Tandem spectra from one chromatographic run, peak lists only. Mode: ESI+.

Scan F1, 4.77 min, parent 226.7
m/z,I(rel)
90.6,233
93.0,11
158.6,999
178.4,10
180.8,60
182.8,19
208.7,154
211.0,25
226.7,70

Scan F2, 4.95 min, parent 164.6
m/z,I(rel)
86.6,86
94.8,84
104.7,24
106.8,73
117.6,79
120.8,38
131.7,297
132.8,700
133.7,60
146.1,89
147.5,88
149.5,379
150.5,999
163.0,62
164.8,109

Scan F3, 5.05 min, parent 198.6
m/z,I(rel)
96.8,288
109.6,311
113.9,383
114.9,191
120.8,201
150.6,230
152.6,115
154.6,559
161.8,173
163.1,341
164.8,138
165.7,387
166.8,853
179.2,235
181.0,425
184.1,84
198.8,999

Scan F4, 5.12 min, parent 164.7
m/z,I(rel)
76.7,102
88.6,107
89.7,149
103.9,114
104.7,101
105.7,64
106.9,212
117.5,125
120.0,176
120.7,48
131.7,216
132.7,577
133.5,434
136.7,73
145.8,103
146.7,292
148.4,52
149.5,999
150.6,777
164.9,226

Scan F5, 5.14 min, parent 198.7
m/z,I(rel)
94.8,84
105.7,163
113.8,55
125.7,123
137.0,80
139.0,46
152.7,36
156.9,110
165.8,282
166.7,267
169.4,125
179.8,92
180.9,999
183.8,99
184.5,137
198.3,674

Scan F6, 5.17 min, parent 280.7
m/z,I(rel)
95.6,67
148.9,112
149.9,129
176.9,33
203.6,47
205.4,228
220.9,42
227.0,28
236.0,24
248.6,999
251.7,13
262.6,19
265.2,223
266.4,271
279.2,72
280.9,48

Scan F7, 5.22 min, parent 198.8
m/z,I(rel)
106.8,89
110.5,276
113.8,69
122.6,83
128.6,56
138.9,68
155.7,56
163.0,86
165.7,50
166.6,999
170.5,47
179.8,104
180.9,233
183.4,71
184.5,452
197.0,81
198.8,541

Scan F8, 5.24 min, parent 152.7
m/z,I(rel)
80.7,54
82.7,48
106.9,69
108.9,154
120.2,93
124.7,202
132.9,18
134.7,999
138.6,64
152.7,671

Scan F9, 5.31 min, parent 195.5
m/z,I(rel)
132.7,245
134.9,40
148.7,73
150.6,53
159.8,119
162.1,155
162.8,518
163.6,999
166.4,33
167.6,85
176.7,300
177.9,319
179.8,310
180.8,377
181.6,295
185.3,59
187.4,141
195.6,102

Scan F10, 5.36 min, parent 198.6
m/z,I(rel)
97.9,116
109.7,86
110.5,116
113.7,178
119.5,45
128.0,65
154.5,71
157.1,220
163.0,487
164.0,50
165.6,107
166.8,999
179.8,248
180.7,692
184.5,290
195.5,151
198.9,504

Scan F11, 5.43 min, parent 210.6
m/z,I(rel)
110.7,103
122.9,162
134.9,131
138.7,38
148.8,999
150.5,174
163.6,474
164.7,305
166.9,174
169.3,79
177.4,342
182.8,538
192.7,411
194.4,88
195.3,141
202.6,431
208.9,63

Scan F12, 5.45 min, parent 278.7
m/z,I(rel)
146.8,16
148.2,36
148.9,411
166.8,20
180.5,13
194.8,19
203.8,100
204.6,999
222.7,113
232.0,56
234.4,18
240.7,35
260.8,40
267.2,11

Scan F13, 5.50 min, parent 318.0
m/z,I(rel)
128.6,166
198.1,83
204.7,140
243.9,378
244.6,32
254.9,227
263.4,685
272.9,88
275.6,68
282.7,991
285.8,999
299.9,52
300.6,409

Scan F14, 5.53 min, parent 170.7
m/z,I(rel)
92.9,75
96.9,205
134.3,153
134.9,326
137.7,37
138.8,249
141.6,195
142.6,124
151.6,57
152.6,999
156.4,321
170.8,393

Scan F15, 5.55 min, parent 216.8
m/z,I(rel)
110.7,184
130.6,179
136.8,136
154.9,459
173.1,171
177.6,159
178.7,300
184.3,999
186.2,194
198.2,625
198.8,849
202.2,634
217.0,642

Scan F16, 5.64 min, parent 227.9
m/z,I(rel)
96.0,300
162.8,86
168.9,262
180.7,648
181.5,300
194.8,222
199.6,237
207.0,177
208.1,153
208.8,137
209.8,143
210.8,999
227.8,25

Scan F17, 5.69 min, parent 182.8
m/z,I(rel)
94.7,16
105.0,36
126.6,250
149.4,11
151.1,18
154.0,48
154.7,999
164.0,49
164.8,106
167.1,20
168.1,20
172.3,25
174.8,11
181.0,55
183.0,49

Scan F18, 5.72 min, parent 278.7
m/z,I(rel)
94.8,40
148.9,978
151.8,49
166.7,65
180.6,45
190.8,53
203.0,309
204.4,999
215.8,43
222.6,70
231.8,16
234.0,28
235.0,50
247.8,107
249.5,27
261.9,79
264.1,16
278.7,60

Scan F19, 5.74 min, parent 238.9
m/z,I(rel)
108.4,135
162.3,999
162.9,954
192.8,168
203.9,47
207.0,32
210.2,127
220.6,92
223.3,293
224.5,127
226.5,46
238.8,130

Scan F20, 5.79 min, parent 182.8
m/z,I(rel)
122.6,20
126.7,173
138.7,48
149.9,11
154.1,55
154.8,999
164.6,146
183.0,30

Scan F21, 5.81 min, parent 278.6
m/z,I(rel)
148.8,728
166.7,46
197.7,26
203.4,101
204.4,999
215.6,88
222.8,23
231.6,55
245.7,12
249.9,57
260.7,147
268.5,193
278.7,32

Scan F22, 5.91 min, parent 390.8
m/z,I(rel)
112.6,98
148.8,610
165.9,134
166.6,392
233.8,321
257.7,64
259.1,67
260.4,87
277.8,42
278.5,999
362.3,75
376.3,34
391.1,16

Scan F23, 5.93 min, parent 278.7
m/z,I(rel)
85.5,47
148.9,999
149.7,12
166.7,177
200.1,34
203.9,218
204.6,732
212.7,47
222.7,236
232.7,41
234.5,31
240.7,41
259.9,18
267.4,142
268.5,60
269.5,32
279.1,57

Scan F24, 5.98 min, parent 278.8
m/z,I(rel)
115.9,40
135.9,15
148.9,950
166.7,94
203.5,50
204.6,999
216.5,41
222.8,54
232.8,37
249.6,35
252.0,27
253.5,38
260.9,28
264.6,27
278.7,189

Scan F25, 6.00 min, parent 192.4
m/z,I(rel)
92.7,118
98.8,260
100.8,68
116.0,28
145.5,112
159.6,509
164.5,21
174.4,340
177.5,665
178.7,133
190.6,157
192.2,999

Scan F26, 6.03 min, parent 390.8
m/z,I(rel)
148.9,999
166.6,410
230.7,74
243.1,74
250.6,36
259.7,81
260.4,25
278.7,561
344.9,39
380.9,19

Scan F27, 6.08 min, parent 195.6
m/z,I(rel)
55.6,22
72.8,17
112.0,32
132.5,219
138.9,13
149.6,49
151.6,71
162.2,59
162.8,270
163.6,999
164.5,35
166.8,71
177.0,31
180.0,103
181.3,603
192.2,40

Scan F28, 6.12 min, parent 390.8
m/z,I(rel)
148.9,999
166.6,314
258.5,118
259.3,33
260.4,281
278.2,133
278.8,308
354.8,428
390.8,18

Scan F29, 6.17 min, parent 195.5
m/z,I(rel)
88.8,96
120.8,50
132.7,120
138.8,69
150.7,248
159.4,52
161.5,55
162.7,999
163.7,999
167.6,31
176.8,569
178.1,181
178.9,428
180.5,659
181.5,596
192.9,44
193.9,68
195.8,63

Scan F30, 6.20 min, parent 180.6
m/z,I(rel)
96.7,100
117.9,152
119.7,91
123.0,311
133.4,68
134.8,261
136.7,92
148.8,102
149.5,188
152.1,60
161.6,200
162.7,999
163.9,160
167.1,41
180.8,402

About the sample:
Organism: Pseudomonas aeruginosa
MS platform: LCQ Advantage
Strain: PA14
Treatment: untreated
Title: Biofilm inhibitor taurolithocholic acid alters colony morphology, specialized metabolism, and virulence of Pseudomonas aeruginosa
MassIVE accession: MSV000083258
